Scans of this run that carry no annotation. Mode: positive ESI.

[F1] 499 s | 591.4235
Very strong, over 60%: 591.4237. Medium, 5 to 25%: 135.0037 / 191.1763 / 530.9819 / 589.4127. Weak, up to 5%: 121.1030 / 184.8898 / 287.2056 / 297.1256 / 326.9755 / 338.3338 / 423.3731 / 531.7310 / 589.2643.

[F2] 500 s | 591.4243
Very strong, over 60%: 591.4234. Medium, 5 to 25%: 158.9596 / 310.3193 / 384.7482 / 497.3799 / 589.4111 / 589.4514. Weak, up to 5%: 97.0637 / 132.9836 / 280.2422 / 282.2780 / 284.7956 / 536.4662 / 571.2921.

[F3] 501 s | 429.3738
Very strong, over 60%: 429.3749. Medium, 5 to 25%: 97.1004 / 121.0676 / 136.0828 / 163.0954 / 189.1299 / 197.1309 / 203.1801 / 296.2447 / 369.1454 / 408.2569 / 411.3701 / 412.3761 / 427.3550.

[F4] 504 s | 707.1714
Very strong, over 60%: 707.1776. Medium, 5 to 25%: 131.0823 / 187.0558 / 223.0659 / 267.8803 / 306.2393 / 346.9967 / 355.0696 / 371.1096 / 372.0924 / 444.7303 / 447.1150 / 537.2944 / 703.7988.

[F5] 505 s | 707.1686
Very strong, over 60%: 707.1705. Medium, 5 to 25%: 357.0663 / 375.0854. Weak, up to 5%: 199.1796 / 206.8798 / 286.0143 / 343.1814 / 373.1118 / 376.2556 / 447.1141 / 522.1262 / 691.4741 / 704.4366 / 704.6915.

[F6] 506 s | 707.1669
Very strong, over 60%: 707.1735. Medium, 5 to 25%: 297.0859 / 356.0813 / 357.0819. Weak, up to 5%: 118.0967 / 173.1324 / 192.0424 / 277.1783 / 371.7900 / 411.1697 / 415.1150 / 432.0933 / 493.0549 / 704.6000.

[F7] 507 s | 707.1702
Very strong, over 60%: 707.1667. Medium, 5 to 25%: 447.1177. Weak, up to 5%: 90.9758 / 109.0251 / 190.9027 / 267.1525 / 268.1449 / 279.1123 / 283.0344 / 291.1546 / 301.0562 / 302.2101 / 377.0742 / 413.1964.

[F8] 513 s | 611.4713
Very strong, over 60%: 423.3596. Strong, 25 to 60%: 424.3649. Medium, 5 to 25%: 123.1151 / 160.1289 / 187.1494 / 225.8746 / 285.2292 / 292.9795 / 421.6508 / 423.3191 / 440.2451 / 535.6992 / 587.9700 / 609.5665.

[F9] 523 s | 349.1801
Very strong, over 60%: 349.1812. Medium, 5 to 25%: 101.0706 / 198.1365 / 218.1008 / 265.0902 / 265.9218 / 292.0591 / 338.2569 / 347.2507. Weak, up to 5%: 236.8863.

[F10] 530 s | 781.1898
Very strong, over 60%: 781.1862. Medium, 5 to 25%: 355.0778 / 371.1112 / 372.0937 / 609.2285. Weak, up to 5%: 215.0278 / 225.0294 / 319.0526 / 359.0251 / 365.1614 / 415.0208 / 568.6401 / 777.5751 / 779.0585.

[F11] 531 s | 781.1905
Very strong, over 60%: 781.1945. Medium, 5 to 25%: 301.0598 / 355.0688 / 361.0156 / 371.0982 / 372.1019 / 431.1060. Weak, up to 5%: 158.9673 / 173.0748 / 223.0668 / 225.0514 / 365.0103 / 373.1001 / 449.1128.

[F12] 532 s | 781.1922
Very strong, over 60%: 781.1839. Medium, 5 to 25%: 173.0810 / 206.8857 / 341.0163 / 356.0783 / 357.0758 / 360.0254 / 372.0958 / 373.1040 / 374.1056 / 390.0456 / 431.0846 / 505.0970 / 521.1339.

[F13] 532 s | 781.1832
Very strong, over 60%: 781.1892. Medium, 5 to 25%: 190.9048 / 215.1434 / 217.0954 / 245.1818 / 297.0757 / 305.0794 / 341.1691 / 355.0690 / 372.1231 / 443.7981 / 462.7212 / 463.7122 / 744.9783.

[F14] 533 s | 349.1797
Very strong, over 60%: 349.1826. Medium, 5 to 25%: 185.8884 / 347.1679. Weak, up to 5%: 98.9824 / 204.9511 / 333.6634.

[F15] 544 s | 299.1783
Very strong, over 60%: 106.0761 / 124.0443 / 129.9876 / 159.0793 / 200.1104 / 241.1391 / 241.1688 / 252.8729. Strong, 25 to 60%: 169.9844 / 174.0844 / 184.8859 / 190.8868 / 256.1661.

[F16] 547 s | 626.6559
Very strong, over 60%: 623.0289. Strong, 25 to 60%: 190.9017 / 624.0354. Medium, 5 to 25%: 246.9271 / 247.9321 / 285.8185 / 352.9644 / 392.9950 / 475.9939 / 477.9946 / 540.0282 / 540.9921 / 622.0292 / 622.9540.

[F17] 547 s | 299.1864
Very strong, over 60%: 299.1823. Medium, 5 to 25%: 89.0592 / 233.8998 / 252.8928 / 283.1808. Weak, up to 5%: 247.2300.

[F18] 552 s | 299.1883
Very strong, over 60%: 299.1846. Medium, 5 to 25%: 113.0594 / 178.9950 / 184.8883 / 211.1195 / 230.8641 / 240.1561 / 253.1773 / 254.1953 / 297.1221.

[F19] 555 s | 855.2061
Very strong, over 60%: 855.2024. Medium, 5 to 25%: 162.9075 / 190.8988 / 225.0571 / 251.9794 / 254.1717 / 270.9785 / 282.8167 / 356.0772 / 357.0721 / 371.1080 / 685.4273 / 853.2264 / 853.6346.

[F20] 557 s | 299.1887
Very strong, over 60%: 299.1868. Medium, 5 to 25%: 99.0604 / 134.0990 / 139.0750 / 143.0753 / 157.1213 / 182.0954 / 212.8822 / 239.1433 / 240.0200 / 279.2261 / 281.1750 / 282.2959.

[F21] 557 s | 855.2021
Very strong, over 60%: 855.2008. Medium, 5 to 25%: 208.9068 / 266.8690 / 297.0794 / 299.0539 / 344.0812 / 346.9090 / 347.2648 / 355.0714 / 361.0222 / 373.1015 / 445.1241 / 727.6178 / 814.9642.

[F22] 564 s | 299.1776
Very strong, over 60%: 228.2415 / 253.1761 / 280.9595. Strong, 25 to 60%: 280.2301 / 283.1766 / 297.1660.

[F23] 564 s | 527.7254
Very strong, over 60%: 190.9014. Medium, 5 to 25%: 80.9443 / 122.9831 / 125.0923 / 188.9160 / 208.9078 / 209.1176 / 209.9171 / 226.9223 / 251.1004 / 275.0241 / 310.9103 / 461.0032 / 525.2689.

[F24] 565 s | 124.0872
Very strong, over 60%: 124.0867. Weak, up to 5%: 82.0659.

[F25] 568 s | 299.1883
Very strong, over 60%: 161.0177 / 175.0981 / 184.8914 / 209.1114 / 236.8940 / 253.1807 / 257.2639 / 297.2567.

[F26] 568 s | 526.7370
Very strong, over 60%: 190.9025. Medium, 5 to 25%: 80.9464 / 159.0849 / 161.0613 / 174.0698 / 190.0594 / 191.9009 / 208.9072 / 241.0704 / 354.9023 / 357.0481 / 457.1702 / 503.4247. Weak, up to 5%: 438.2747.

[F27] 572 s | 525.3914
Very strong, over 60%: 190.9030. Strong, 25 to 60%: 525.3911. Medium, 5 to 25%: 113.0430 / 165.0521 / 188.9019 / 191.8950 / 192.2399 / 197.0805 / 208.9119 / 293.1393 / 425.7572 / 496.7284 / 522.5909 / 523.6000.

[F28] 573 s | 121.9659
Very strong, over 60%: 121.9674. Medium, 5 to 25%: 121.0764 / 122.0608 / 122.0917.

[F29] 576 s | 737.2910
Very strong, over 60%: 569.3831. Strong, 25 to 60%: 570.3786. Medium, 5 to 25%: 126.0596 / 218.1144 / 251.0138 / 261.1183 / 301.9569 / 394.0973 / 457.2500 / 458.2487 / 503.0118 / 570.9564 / 707.4700 / 714.4944.

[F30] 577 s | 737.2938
Very strong, over 60%: 569.3839. Strong, 25 to 60%: 570.3821. Medium, 5 to 25%: 80.9483 / 173.0747 / 195.1043 / 233.1323 / 237.0025 / 343.2182 / 401.2723 / 457.2508 / 569.3070 / 571.3839 / 584.2474 / 610.4088.

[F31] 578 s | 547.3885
Very strong, over 60%: 305.1376. Strong, 25 to 60%: 193.0125 / 323.1451. Medium, 5 to 25%: 113.1315 / 123.0422 / 266.0882 / 306.1422 / 324.1548 / 327.1234 / 435.2766 / 524.6633 / 544.6891 / 545.3734 / 545.4173.

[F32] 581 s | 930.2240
Very strong, over 60%: 930.2158. Medium, 5 to 25%: 223.0671 / 236.1090 / 255.0838 / 284.8171 / 304.0902 / 358.8148 / 359.0295 / 372.0975 / 374.0940 / 413.1438 / 522.9554 / 760.9321 / 801.3928.

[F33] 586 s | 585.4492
Very strong, over 60%: 585.4471. Medium, 5 to 25%: 190.8995 / 483.2468. Weak, up to 5%: 80.9482 / 90.9778 / 168.8950 / 248.8680 / 254.0241 / 318.2288 / 371.7782 / 399.9329 / 454.3054 / 463.2671 / 538.0552.

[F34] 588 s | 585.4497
Very strong, over 60%: 585.4510. Medium, 5 to 25%: 248.8626. Weak, up to 5%: 82.9400 / 116.9790 / 121.0605 / 190.9005 / 267.1551 / 274.7838 / 281.1302 / 285.8117 / 304.0144 / 416.7546 / 474.8792 / 530.3795.

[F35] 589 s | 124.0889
Very strong, over 60%: 124.0869. Weak, up to 5%: 83.0603 / 95.0628 / 107.0627 / 108.0620 / 116.9732.

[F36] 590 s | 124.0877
Very strong, over 60%: 124.0873. Weak, up to 5%: 83.0577 / 115.9637.

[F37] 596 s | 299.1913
Very strong, over 60%: 253.1757. Strong, 25 to 60%: 80.9487 / 129.9898 / 134.0724 / 142.9986 / 184.8865 / 297.2248. Medium, 5 to 25%: 148.1147 / 176.1165.

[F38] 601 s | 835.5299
Very strong, over 60%: 173.0773. Medium, 5 to 25%: 174.0796 / 175.0860 / 253.1040 / 556.9895 / 685.4359 / 686.4418. Weak, up to 5%: 184.8918 / 370.1580 / 564.7205 / 600.9940 / 621.0294 / 795.0714 / 804.5697.

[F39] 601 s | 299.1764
Very strong, over 60%: 253.1796. Strong, 25 to 60%: 120.9855 / 184.8857 / 217.1355 / 242.2177 / 256.1156 / 263.0869 / 263.1959 / 297.1260 / 297.2141.

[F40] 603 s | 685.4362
Very strong, over 60%: 685.4367. Weak, up to 5%: 685.3324.

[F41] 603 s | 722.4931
Very strong, over 60%: 685.4374. Strong, 25 to 60%: 686.4420. Medium, 5 to 25%: 439.2019 / 495.2626 / 551.3243 / 607.3869 / 663.4503 / 664.4617. Weak, up to 5%: 327.0813 / 383.1396 / 496.2723 / 552.3317 / 608.4000 / 687.4337.

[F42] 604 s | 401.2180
Very strong, over 60%: 399.3092. Medium, 5 to 25%: 151.0721 / 190.8985 / 233.0376 / 240.0376 / 293.0842 / 345.6746 / 352.6740 / 353.1753 / 353.6816 / 354.1729 / 354.6568 / 378.0015 / 389.6961.

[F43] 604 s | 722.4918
Very strong, over 60%: 685.4368. Medium, 5 to 25%: 439.2058 / 551.3292 / 607.3958 / 663.4550 / 664.4525 / 686.4402. Weak, up to 5%: 327.0796 / 495.2650 / 552.3312 / 608.3868.

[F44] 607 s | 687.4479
Very strong, over 60%: 685.4351. Medium, 5 to 25%: 687.4432.

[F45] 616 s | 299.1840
Very strong, over 60%: 299.1838. Medium, 5 to 25%: 90.9747 / 107.9655 / 129.9881 / 184.8867 / 253.1836 / 258.8907. Weak, up to 5%: 163.9178 / 232.9800 / 243.0235 / 266.0590.

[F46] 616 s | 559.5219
Very strong, over 60%: 559.5161. Weak, up to 5%: 119.0812 / 132.9857 / 211.1385 / 240.9220 / 256.0775 / 335.1901 / 344.8892 / 381.0968 / 391.9594 / 392.0040 / 393.0385 / 422.0859 / 557.2643.

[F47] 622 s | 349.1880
Very strong, over 60%: 349.1844. Medium, 5 to 25%: 181.0739 / 347.1822. Weak, up to 5%: 265.1026 / 279.1588 / 303.0555 / 347.1069 / 347.2187.

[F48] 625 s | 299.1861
Very strong, over 60%: 299.1838. Medium, 5 to 25%: 90.9775 / 253.1740. Weak, up to 5%: 132.9913 / 167.9967 / 173.1292 / 181.0882 / 183.0089 / 186.8899 / 233.0035 / 242.9374 / 283.1802.

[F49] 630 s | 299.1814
Very strong, over 60%: 299.1838. Medium, 5 to 25%: 115.9648 / 118.9617 / 162.0312 / 165.0138 / 184.8895 / 209.0186 / 213.0286 / 232.0557 / 253.1826. Weak, up to 5%: 161.0190 / 163.1351 / 231.9682 / 258.8836.
